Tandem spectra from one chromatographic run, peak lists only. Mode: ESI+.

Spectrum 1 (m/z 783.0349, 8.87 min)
87.0434[63]|88.0479[9]|145.0877[7]|203.1293[6]|233.1763[7]|261.1750[9]|316.7037[7]|354.2391[7]|365.1342[7]|365.2470[6]|415.2255[6]|473.3601[6]|475.2802[8]|487.3277[6]|669.9713[6]|733.4882[28]|762.5200[18]|763.0183[19]|763.4352[6]|763.5150[8]|764.0204[11]|778.6929[6]|779.4440[6]|779.5119[13]|779.5639[12]|780.4509[7]|780.5637[27]|781.0640[28]|781.5206[28]|783.0352[100]

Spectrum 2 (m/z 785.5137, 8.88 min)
81.0312[2]|87.0441[16]|99.0787[2]|115.0763[2]|117.0896[1]|145.0856[1]|203.1268[5]|213.1111[1]|229.1416[1]|235.1665[1]|241.1063[2]|258.1645[2]|261.1713[2]|366.1434[1]|417.2552[2]|647.4064[1]|719.5229[2]|733.9890[1]|762.5073[4]|763.0079[6]|763.5101[4]|782.5247[1]|783.0410[24]|783.4715[2]|783.5380[31]|785.5157[100]

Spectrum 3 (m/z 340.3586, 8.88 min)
97.0973[1]|102.0907[2]|109.0978[1]|121.1031[1]|123.1190[2]|129.0894[1]|129.9883[2]|135.1212[1]|142.1226[2]|149.1269[1]|157.1034[1]|159.0947[2]|163.0758[6]|175.1478[1]|180.0478[1]|183.0145[1]|228.2329[1]|277.1768[1]|279.0938[1]|286.1830[2]|296.2598[1]|303.3048[1]|321.2650[2]|322.3177[1]|323.2191[1]|337.1124[2]|337.1643[1]|338.1086[27]|338.2404[2]|338.3404[2]|340.3584[100]

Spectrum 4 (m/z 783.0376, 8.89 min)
81.0303[5]|87.0437[38]|117.0906[5]|175.1349[6]|203.1270[4]|229.1466[4]|233.1755[6]|258.1630[9]|261.1692[5]|287.1858[7]|287.6867[4]|342.2032[4]|357.2716[6]|365.1289[4]|613.3543[4]|731.3958[4]|733.4951[5]|733.9856[5]|743.4328[7]|761.4402[9]|762.4429[13]|762.5132[15]|763.0234[18]|763.5481[4]|763.9967[4]|764.4996[5]|778.6791[4]|779.4648[6]|779.5159[10]|779.5949[4]|780.5546[15]|781.0652[6]|781.5089[13]|783.0351[100]

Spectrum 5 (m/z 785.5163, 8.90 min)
81.0329[2]|87.0437[20]|145.0849[3]|157.1249[1]|175.1330[2]|203.1260[2]|229.1452[2]|233.1808[2]|316.2150[1]|341.1997[2]|365.1339[1]|419.2499[1]|429.2859[1]|475.2802[1]|719.5203[2]|720.5236[3]|733.4922[2]|762.5098[4]|763.0094[8]|763.5121[4]|764.4554[1]|765.4921[2]|781.5862[1]|782.4858[2]|782.5359[4]|782.9214[2]|783.0370[29]|783.5408[28]|783.7111[2]|785.5190[100]

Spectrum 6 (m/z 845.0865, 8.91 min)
87.0430[3]|117.0943[4]|172.0699[1]|173.1134[1]|175.1375[2]|186.1251[2]|215.1445[5]|233.1708[2]|234.1760[1]|251.1679[1]|273.6969[2]|291.2128[1]|302.2129[3]|365.1348[2]|387.2316[1]|503.3249[1]|563.3777[2]|675.5067[1]|737.5139[2]|795.5472[2]|807.9822[1]|834.0844[1]|840.9783[1]|841.5933[6]|841.9225[2]|842.1088[19]|842.2426[2]|842.6057[20]|842.9124[1]|843.1141[6]|843.5742[11]|845.0866[100]

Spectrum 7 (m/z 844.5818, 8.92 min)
115.0754[1]|117.0905[4]|175.1313[1]|176.1406[1]|186.1256[2]|215.1504[1]|244.1683[1]|255.1592[1]|331.2273[2]|389.2509[1]|418.3014[2]|445.2867[1]|447.2881[2]|505.3466[1]|545.3638[1]|547.3572[1]|563.3775[1]|621.4122[2]|655.4518[1]|677.4334[1]|737.5081[1]|795.5436[2]|796.5594[1]|808.0070[1]|833.5906[1]|834.0850[2]|840.5133[1]|840.8735[1]|841.1018[2]|841.3317[1]|841.5822[5]|841.9033[2]|841.9727[1]|842.1015[14]|842.6072[19]|844.5820[100]

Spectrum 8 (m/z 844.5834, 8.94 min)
81.0303[1]|117.0912[5]|172.0732[1]|175.1333[1]|186.1266[1]|243.1454[1]|273.1937[1]|302.1934[1]|389.2521[2]|503.3154[1]|505.3352[1]|561.3591[1]|621.4144[2]|673.5069[1]|680.4669[1]|737.4910[2]|737.5229[1]|741.0385[1]|833.5756[1]|834.0889[1]|840.5812[1]|840.6372[1]|841.0837[3]|841.2379[3]|841.5760[4]|841.9050[1]|842.1084[13]|842.2495[1]|842.6106[16]|842.9143[1]|844.5814[100]

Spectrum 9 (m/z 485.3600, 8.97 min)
97.0687[4]|125.1320[5]|143.0783[5]|158.9667[5]|172.1026[3]|201.0886[35]|206.1361[5]|215.1237[3]|219.0618[4]|220.0844[7]|230.1498[5]|269.0872[4]|284.2958[6]|410.3766[6]|431.4435[6]|438.3885[9]|440.8878[3]|466.4646[8]|474.3105[4]|482.5269[4]|483.3491[5]|483.5211[4]|485.3618[100]

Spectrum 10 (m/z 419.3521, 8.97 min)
111.0429[6]|125.0500[7]|135.0447[4]|146.9825[4]|151.0813[4]|153.0562[100]|154.0583[24]|177.0903[4]|189.0945[4]|195.1231[5]|247.8777[6]|289.0934[5]|417.3097[6]|417.3483[7]|419.3557[51]

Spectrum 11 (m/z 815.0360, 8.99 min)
87.0451[23]|115.0766[5]|117.0929[5]|203.1342[5]|229.1399[8]|229.1726[4]|261.1698[6]|278.2463[7]|291.2109[5]|297.1893[5]|313.1988[4]|337.1067[13]|365.1809[4]|387.2401[5]|417.2753[5]|485.3005[4]|570.2117[4]|616.5612[7]|634.5699[6]|649.4474[4]|652.5903[17]|653.5991[6]|654.5838[5]|711.9561[4]|763.8314[7]|764.5350[4]|792.0235[13]|811.6067[7]|812.0598[24]|812.4798[4]|812.5606[30]|812.6285[5]|812.9995[8]|813.0662[15]|813.5159[6]|815.0378[100]

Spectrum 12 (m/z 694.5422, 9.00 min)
99.0803[5]|101.0966[5]|149.1336[5]|158.0812[5]|177.1210[6]|187.1496[5]|201.1621[5]|215.1556[4]|215.1802[6]|229.1557[6]|321.2588[10]|339.2707[7]|414.2996[100]|415.3019[35]|416.3093[5]|550.5183[14]|552.5346[6]|691.4637[13]|691.5013[9]|692.4656[5]|694.5453[7]

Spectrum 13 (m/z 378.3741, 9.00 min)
82.0647[2]|112.0689[5]|135.1165[2]|149.0575[3]|154.1235[2]|177.1094[2]|212.1897[2]|266.2404[1]|268.0900[2]|279.2187[2]|289.2186[2]|297.9600[2]|322.3083[2]|332.3372[3]|336.3468[2]|376.3240[2]|376.3715[1]|378.3741[100]

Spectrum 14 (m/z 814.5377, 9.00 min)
81.0312[3]|87.0440[27]|101.0730[3]|101.0975[2]|117.0890[3]|145.0739[2]|203.1266[5]|229.1412[5]|243.1565[3]|337.1066[6]|423.2760[2]|474.0486[2]|515.3202[3]|517.3066[2]|531.3129[3]|634.5908[5]|652.5825[6]|671.5504[2]|677.4376[2]|763.0026[2]|763.5078[2]|763.8301[2]|764.1920[4]|764.5222[4]|764.8649[3]|791.5196[5]|792.0287[2]|792.5345[2]|807.1559[2]|810.5524[3]|811.0744[2]|811.5934[5]|811.9869[2]|812.0571[25]|812.5568[35]|814.5349[100]

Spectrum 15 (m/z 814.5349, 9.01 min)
81.0312[3]|87.0443[17]|88.0450[2]|101.0954[3]|117.0905[2]|119.0781[1]|200.1211[4]|203.1204[1]|277.2177[2]|287.1836[1]|337.1025[2]|403.7623[1]|417.2574[2]|429.2861[2]|487.3185[1]|591.3719[1]|615.5663[1]|645.4762[2]|652.5884[3]|654.5844[1]|763.4959[2]|763.8580[1]|764.8750[2]|768.5414[1]|791.5283[7]|792.0325[4]|792.5327[2]|793.0478[1]|810.5425[2]|811.5192[2]|811.6212[6]|812.0582[27]|812.4994[3]|812.5571[26]|812.6238[5]|814.5402[100]

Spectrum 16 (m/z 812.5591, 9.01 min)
87.0440[68]|145.0851[16]|175.1316[8]|203.1313[23]|229.1472[10]|255.1559[10]|258.1664[9]|294.2389[10]|296.2621[17]|299.1483[8]|305.1493[9]|335.2291[8]|337.1041[16]|343.2523[10]|347.1880[11]|380.2589[10]|427.2505[8]|444.2687[10]|529.3808[13]|532.3962[10]|634.5637[18]|645.4737[12]|652.5761[17]|671.4489[8]|763.0389[13]|791.5266[48]|792.0320[46]|792.5305[16]|809.2112[9]|809.5936[34]|810.0773[39]|810.6087[18]|812.5556[100]

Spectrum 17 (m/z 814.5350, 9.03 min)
81.0322[2]|87.0448[12]|88.0509[2]|101.0971[1]|117.0897[5]|203.1281[4]|229.1469[3]|279.2250[2]|287.1884[4]|314.2779[1]|316.7092[1]|337.1040[1]|345.7328[2]|389.2672[1]|417.2524[1]|634.5643[2]|647.3953[2]|650.5850[2]|652.5763[2]|675.9543[1]|719.4846[2]|733.9930[2]|747.4808[1]|763.5157[1]|764.2004[1]|765.1904[1]|791.5315[10]|792.0233[3]|792.5278[3]|811.5652[3]|811.6301[3]|812.0546[23]|812.5585[25]|812.6373[7]|814.5358[100]

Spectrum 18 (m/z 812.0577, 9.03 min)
87.0446[64]|88.0491[9]|117.0905[8]|175.1340[6]|203.1280[15]|229.1446[5]|276.2243[7]|315.2013[7]|632.4232[7]|632.5828[6]|652.5970[7]|707.4564[5]|741.9859[6]|762.5023[5]|763.0012[6]|763.5115[5]|765.5021[6]|791.5336[24]|792.0352[28]|792.5240[11]|808.5294[6]|808.5707[5]|809.5821[31]|810.0978[9]|812.0541[100]

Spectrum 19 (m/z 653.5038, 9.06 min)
99.0444[5]|133.0972[5]|149.1355[4]|229.1947[5]|245.1517[6]|279.2393[9]|309.2470[4]|310.2611[4]|337.0450[5]|337.1054[100]|337.2545[8]|338.1080[27]|339.2718[5]|355.2635[37]|356.2699[9]|357.2776[13]|373.2711[6]|375.2624[5]|401.2349[7]|411.3622[24]|412.3675[6]|651.5153[6]

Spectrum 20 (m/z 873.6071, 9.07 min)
81.0311[2]|117.0925[5]|133.1039[1]|175.1299[5]|218.0324[1]|234.1798[2]|244.1676[2]|459.2192[2]|460.2252[4]|462.2307[2]|465.3470[1]|486.1525[1]|505.2239[1]|519.2289[2]|533.2537[15]|534.2601[4]|566.4309[1]|583.3896[2]|592.2706[11]|593.2769[16]|594.2805[8]|595.2810[4]|621.4241[2]|708.5320[2]|785.5165[2]|786.0126[2]|787.0469[2]|819.4317[1]|869.6409[2]|869.6644[2]|870.5914[4]|871.1265[11]|871.3752[1]|871.4941[2]|871.5794[30]|873.6034[100]

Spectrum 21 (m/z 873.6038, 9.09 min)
87.0428[2]|115.0735[1]|117.0899[4]|175.1319[3]|215.1441[1]|233.1699[1]|244.1699[1]|273.1831[2]|313.2017[3]|331.2090[2]|389.2370[1]|429.2749[2]|459.2183[1]|461.2272[3]|504.2591[2]|505.2426[2]|505.3337[1]|533.2546[12]|534.2196[1]|534.2593[5]|563.3715[1]|579.2621[1]|592.2683[4]|593.2761[23]|594.2803[4]|595.2726[1]|858.6619[1]|869.6180[2]|870.5609[4]|870.6131[4]|870.8521[1]|871.1290[15]|871.5778[28]|873.6004[100]

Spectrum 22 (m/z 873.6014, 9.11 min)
81.0320[2]|101.0939[1]|117.0912[5]|175.1319[3]|233.1775[2]|234.1771[1]|291.2185[2]|331.2048[1]|459.2241[2]|460.2196[2]|461.2343[2]|533.2543[12]|534.2596[2]|538.7042[1]|564.2245[1]|592.2655[5]|593.2717[17]|594.2783[7]|595.2948[1]|619.4080[1]|737.4947[1]|785.5221[1]|833.5357[1]|863.1025[1]|869.6471[1]|870.1036[2]|870.5607[3]|870.7709[1]|871.1265[14]|871.4453[1]|871.5023[1]|871.5762[21]|871.6199[17]|873.6064[100]

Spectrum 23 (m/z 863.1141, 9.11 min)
81.0312[10]|115.0738[23]|117.0908[100]|157.1195[10]|159.1337[10]|175.1305[84]|176.1350[10]|186.1256[19]|215.1463[50]|231.1637[9]|233.1765[50]|234.1774[9]|235.1623[9]|244.1654[32]|272.1770[13]|273.1823[23]|291.2161[19]|302.2101[36]|313.2009[12]|331.2285[15]|331.7356[9]|360.2545[11]|360.7528[11]|389.2687[10]|418.2916[11]|469.3663[12]|505.3407[12]|563.3751[13]|619.3993[11]|679.4641[13]|695.5162[9]|737.5060[9]|795.5406[27]|851.5814[10]|859.0732[9]|859.5852[10]

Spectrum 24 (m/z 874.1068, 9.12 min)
81.0721[2]|117.0900[6]|175.1322[3]|233.1759[3]|389.2521[2]|447.2946[2]|460.2299[1]|461.2321[3]|505.2214[2]|505.3439[2]|506.2340[1]|533.2568[10]|534.2532[3]|563.3775[2]|592.2755[5]|593.2747[15]|594.2761[5]|621.4175[1]|641.4367[1]|737.5043[2]|795.5517[2]|853.5870[1]|862.6038[2]|863.1129[1]|870.0865[2]|870.1492[1]|870.5673[2]|870.6276[3]|871.1263[15]|871.5724[19]|871.6274[23]|872.0478[1]|872.1334[12]|872.4227[1]|872.5894[18]|874.1066[100]

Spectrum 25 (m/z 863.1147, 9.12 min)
81.0296[13]|99.0810[15]|101.0968[9]|115.0740[15]|117.0906[100]|135.1065[7]|157.1028[8]|157.1219[11]|175.1339[61]|186.1221[46]|215.1452[27]|233.1761[47]|244.1664[31]|270.7070[12]|273.1908[24]|273.6968[7]|291.2185[13]|302.7126[14]|331.2271[17]|331.7322[9]|349.2521[10]|360.2423[13]|360.7608[9]|389.2652[15]|407.2629[7]|418.2890[10]|447.3009[13]|547.4136[8]|563.3810[11]|622.4290[8]|679.4723[8]|735.4918[11]|835.5856[7]|859.0916[10]|860.5729[14]|860.6207[10]

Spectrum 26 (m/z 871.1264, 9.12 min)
81.0309[12]|117.0904[36]|175.1323[44]|213.1098[10]|215.1453[15]|245.2245[10]|313.1945[10]|389.2502[21]|445.2031[10]|447.2855[11]|459.2121[15]|460.2109[10]|461.2294[18]|462.2297[13]|505.3347[15]|533.2586[71]|534.2600[46]|561.3655[10]|563.3780[17]|593.2214[10]|593.2764[75]|594.2805[47]|652.4712[10]|699.5038[12]|700.4926[10]|737.4952[17]|785.5046[11]|786.5089[13]|795.5505[15]|867.5663[11]|868.6512[44]|869.1357[17]|869.5445[10]|871.1231[100]

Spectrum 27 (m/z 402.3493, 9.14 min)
97.1009[2]|136.0517[4]|137.0589[28]|138.0675[10]|149.1318[2]|150.0665[5]|151.0675[2]|152.0712[1]|158.0763[2]|159.0822[1]|163.0758[5]|168.0651[1]|176.0828[1]|177.0913[24]|177.1528[2]|178.0957[3]|179.1507[1]|182.8046[1]|191.0984[2]|192.1220[2]|251.1830[1]|322.2164[1]|358.9579[1]|384.2593[1]|384.3679[1]|399.3098[2]|400.3163[3]|402.3503[100]

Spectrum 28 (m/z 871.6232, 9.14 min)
117.0872[13]|175.1333[23]|186.1201[7]|207.1233[6]|233.1715[9]|244.1670[10]|273.1867[12]|389.2509[8]|447.3180[9]|459.2147[8]|460.2228[18]|461.2328[10]|462.2300[7]|505.3339[8]|519.2245[7]|533.2554[37]|534.2573[13]|592.2718[29]|593.2807[60]|594.2797[29]|621.4155[6]|677.4353[6]|679.4630[13]|785.5173[8]|786.5486[7]|853.5825[7]|868.4431[6]|868.6397[19]|869.1611[10]|869.5287[6]|869.6357[20]|870.1105[11]|871.6227[100]

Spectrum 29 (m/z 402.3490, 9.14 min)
81.0688[1]|83.0847[1]|90.0584[1]|111.0840[1]|121.0652[1]|136.0519[8]|137.0590[21]|138.0671[11]|139.0696[2]|139.1466[1]|149.0603[1]|150.0652[3]|163.0722[5]|171.1462[1]|177.0906[13]|178.0952[2]|191.1084[1]|192.1105[1]|323.2085[1]|383.3639[2]|400.3116[3]|402.3487[100]

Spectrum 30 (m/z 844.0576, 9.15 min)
87.0438[12]|115.0733[3]|117.0901[6]|139.0729[3]|146.0914[3]|159.1371[4]|203.1317[6]|243.1601[7]|255.1639[3]|258.1638[4]|261.1730[4]|283.2590[2]|287.1862[3]|333.1735[2]|341.2907[3]|355.2416[2]|365.1325[8]|439.3271[3]|473.8154[3]|499.3739[5]|533.3264[3]|765.4868[3]|791.5596[3]|795.5447[3]|820.5520[10]|821.0517[13]|821.5696[3]|840.5845[3]|841.0786[39]|841.2358[9]|841.5820[41]|841.9065[6]|842.0870[26]|842.2361[4]|842.2783[4]|844.0578[100]

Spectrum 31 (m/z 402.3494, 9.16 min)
121.0634[2]|124.0509[1]|125.0566[1]|136.0522[7]|137.0399[2]|137.0606[15]|138.0685[6]|139.0648[2]|147.0774[1]|148.0576[1]|149.0587[1]|149.0998[2]|150.0699[7]|151.0723[2]|157.0140[1]|162.0726[1]|163.0742[4]|164.0791[1]|176.8204[1]|177.0912[13]|178.0638[1]|179.0636[1]|206.1209[1]|219.1357[1]|262.0169[2]|263.1253[1]|272.9467[1]|281.2126[1]|313.1765[1]|337.0783[1]|382.8431[1]|384.3628[2]|400.2452[2]|400.3169[2]|400.3553[1]|402.3498[100]

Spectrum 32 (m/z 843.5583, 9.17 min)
87.0437[14]|99.0797[4]|101.0957[2]|115.0733[5]|184.0773[2]|203.1268[2]|233.1657[2]|255.1594[3]|258.1603[3]|305.2026[2]|341.1949[2]|359.2062[2]|424.3312[2]|525.3494[2]|573.3602[2]|591.3661[2]|643.4282[3]|765.4835[3]|791.5216[2]|792.0470[3]|807.9904[2]|820.5536[10]|821.0574[8]|821.5448[6]|822.0640[3]|823.5433[2]|839.6043[4]|840.5982[4]|840.8197[2]|840.8885[3]|841.0767[33]|841.2399[2]|841.4873[3]|841.5805[38]|841.9078[5]|843.5560[100]

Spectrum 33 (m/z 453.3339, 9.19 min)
185.1562[3]|187.0369[56]|188.0396[4]|205.0465[4]|432.4386[3]|453.3340[100]

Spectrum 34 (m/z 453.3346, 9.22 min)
181.1174[2]|187.0368[41]|187.1494[2]|188.0379[5]|354.3479[2]|387.3713[2]|432.4164[3]|434.3910[2]|448.0956[2]|450.4236[2]|451.3672[2]|451.4040[2]|451.4402[3]|453.3319[100]

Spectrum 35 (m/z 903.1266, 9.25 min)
87.0455[6]|99.0812[6]|117.0917[7]|175.1353[5]|215.1595[3]|233.1698[3]|234.1832[4]|263.1430[5]|273.1950[3]|461.3857[4]|463.9103[3]|476.2932[3]|476.3822[4]|491.9903[3]|659.1525[4]|734.5182[7]|735.3964[4]|735.5302[11]|736.5342[3]|795.5466[4]|807.9882[3]|816.5594[4]|845.7103[4]|855.4684[4]|897.0229[3]|899.3185[3]|899.5828[4]|899.6360[12]|899.7047[6]|900.0778[5]|900.1404[12]|900.3828[3]|900.6503[20]|901.0004[3]|901.1638[5]|903.1241[100]

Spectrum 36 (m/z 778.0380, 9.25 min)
81.0322[12]|115.0767[7]|117.0891[12]|157.1181[11]|175.1372[5]|200.1278[6]|210.1246[4]|215.1647[5]|235.1618[5]|260.2401[4]|261.1355[4]|264.1891[14]|269.1783[5]|316.8601[4]|322.7312[5]|367.2089[3]|373.2550[4]|375.2770[5]|380.2426[4]|472.6615[4]|499.3975[4]|563.3906[5]|635.1087[4]|692.8868[4]|698.4490[5]|698.9968[4]|706.2405[4]|726.5117[4]|756.4492[4]|775.0549[15]|775.5727[22]|776.0589[8]|776.1223[5]|776.5192[9]|778.0361[100]

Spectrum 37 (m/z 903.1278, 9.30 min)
117.0887[3]|157.1162[2]|175.1280[1]|186.1262[2]|215.1222[1]|215.1398[1]|218.1187[1]|244.1660[2]|369.2293[1]|389.2493[2]|399.3840[1]|563.3743[2]|621.4210[2]|667.9694[1]|720.4937[1]|734.5465[2]|736.4692[1]|739.6557[1]|774.8640[1]|777.5375[1]|793.5294[2]|796.5422[2]|873.5554[1]|897.5951[1]|898.6710[2]|898.9255[2]|899.1570[1]|899.2690[1]|899.6295[5]|900.1445[21]|900.5441[2]|900.6469[18]|901.1486[12]|901.5142[1]|901.6229[15]|903.1241[100]

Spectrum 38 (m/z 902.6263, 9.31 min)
81.0310[1]|87.0432[2]|99.0807[2]|101.0977[1]|115.0763[2]|117.0888[2]|133.0877[1]|175.1335[3]|244.1678[1]|385.3633[1]|418.3049[1]|505.3486[2]|543.3994[1]|622.3813[1]|622.4231[1]|680.4628[2]|734.5368[3]|735.4602[1]|814.5171[1]|852.5938[2]|854.5866[1]|892.1596[1]|898.6774[2]|899.0773[1]|899.1581[1]|899.2830[1]|899.5608[1]|899.5919[1]|899.6500[5]|900.1489[16]|900.5243[1]|900.6517[18]|902.6219[100]

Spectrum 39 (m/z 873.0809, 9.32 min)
87.0443[18]|101.0722[2]|115.0767[3]|145.0887[2]|175.1310[3]|200.1164[2]|203.1286[5]|207.1277[2]|243.1566[2]|258.1673[2]|261.1617[2]|291.2185[3]|316.2003[2]|533.2495[3]|534.2513[3]|591.3646[2]|593.2779[6]|649.4243[2]|785.5359[2]|820.5329[2]|821.0536[2]|826.5651[2]|849.5764[6]|850.0817[10]|850.5977[4]|851.5773[4]|869.5798[2]|869.6368[3]|870.0020[2]|870.0999[35]|870.6015[40]|871.1070[17]|871.2114[2]|871.3801[2]|873.0803[100]

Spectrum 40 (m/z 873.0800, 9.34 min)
81.0303[3]|87.0436[10]|99.0822[2]|115.0750[2]|117.0899[2]|133.0857[1]|145.0832[1]|200.1245[4]|203.1283[3]|229.1381[1]|243.1615[1]|324.1556[1]|359.2023[2]|459.2264[2]|460.2284[1]|475.2980[2]|533.2542[2]|534.2589[2]|591.3660[2]|593.2682[4]|763.4830[1]|786.0256[2]|820.5494[1]|821.0499[2]|821.5524[1]|849.5750[9]|850.0764[6]|850.5716[5]|851.0875[2]|869.6445[2]|870.0981[31]|870.4376[2]|870.4872[2]|870.6023[31]|871.1011[20]|873.0803[100]

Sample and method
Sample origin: Homo sapiens
Instrument: maXis
Preparation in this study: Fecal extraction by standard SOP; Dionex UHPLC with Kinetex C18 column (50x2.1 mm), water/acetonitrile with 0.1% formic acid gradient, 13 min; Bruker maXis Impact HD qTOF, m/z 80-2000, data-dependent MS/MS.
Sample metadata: material: feces
Title: Danone fermentation study
Keywords: fecal, fermentation, fermented foods
